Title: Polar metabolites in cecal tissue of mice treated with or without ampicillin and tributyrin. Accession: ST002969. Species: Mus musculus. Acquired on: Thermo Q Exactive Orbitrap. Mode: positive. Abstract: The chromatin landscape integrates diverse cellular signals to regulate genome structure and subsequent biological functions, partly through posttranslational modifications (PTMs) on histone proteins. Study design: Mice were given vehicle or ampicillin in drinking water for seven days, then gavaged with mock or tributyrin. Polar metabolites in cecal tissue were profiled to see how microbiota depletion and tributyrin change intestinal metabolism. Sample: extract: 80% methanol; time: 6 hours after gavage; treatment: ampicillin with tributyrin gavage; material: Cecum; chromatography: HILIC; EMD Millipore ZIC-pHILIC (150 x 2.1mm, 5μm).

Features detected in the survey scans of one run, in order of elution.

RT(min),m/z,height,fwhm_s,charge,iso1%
11.03,121.081,6.7e5,23,-,-
11.03,159.113,4.1e5,10,-,-
11.03,231.134,3.7e5,6,-,-
11.12,77.091,5.0e5,21,-,-
11.12,221.186,3.3e5,8,-,-
11.12,104.079,3.2e5,8,-,-
11.22,120.090,2.8e5,8,-,-
11.22,61.078,2.0e5,8,-,-
11.22,445.166,1.2e5,58,1,17
11.25,74.096,5.5e5,10,-,-
11.25,228.098,1.8e5,15,-,-
11.28,229.155,6.8e5,15,1,15
11.28,131.118,2.1e5,27,-,-
11.28,155.118,7.5e4,8,-,-
11.29,589.173,1.8e5,12,1,23
11.29,517.170,1.1e5,15,1,22
11.29,605.147,8.8e4,13,1,25
11.29,442.278,5.7e4,17,1,23
11.31,128.071,2.7e5,21,-,-
11.31,213.123,2.5e5,17,-,-
11.31,127.123,2.1e5,10,-,-
11.31,119.016,1.6e5,14,-,-
11.31,139.087,1.2e5,12,-,-
11.31,189.135,1.2e5,10,-,-
11.31,172.144,1.1e5,10,-,-
11.31,115.123,1.0e5,10,-,-
11.31,129.102,9.9e4,14,-,-
11.31,83.085,9.4e4,17,-,-
11.31,116.118,8.8e4,8,-,-
11.31,158.081,8.2e4,12,-,-
11.31,136.043,7.2e4,15,-,-
11.31,324.053,7.2e4,12,-,-
11.31,152.071,6.3e4,10,-,-
11.35,312.111,7.6e5,17,1,10
11.35,186.087,7.2e5,17,-,-
11.35,116.107,5.8e5,12,-,-
11.35,293.063,3.6e5,17,-,-
11.35,194.118,2.6e5,64,-,-
11.35,175.108,2.4e5,14,-,-
11.35,99.092,2.4e5,12,-,-
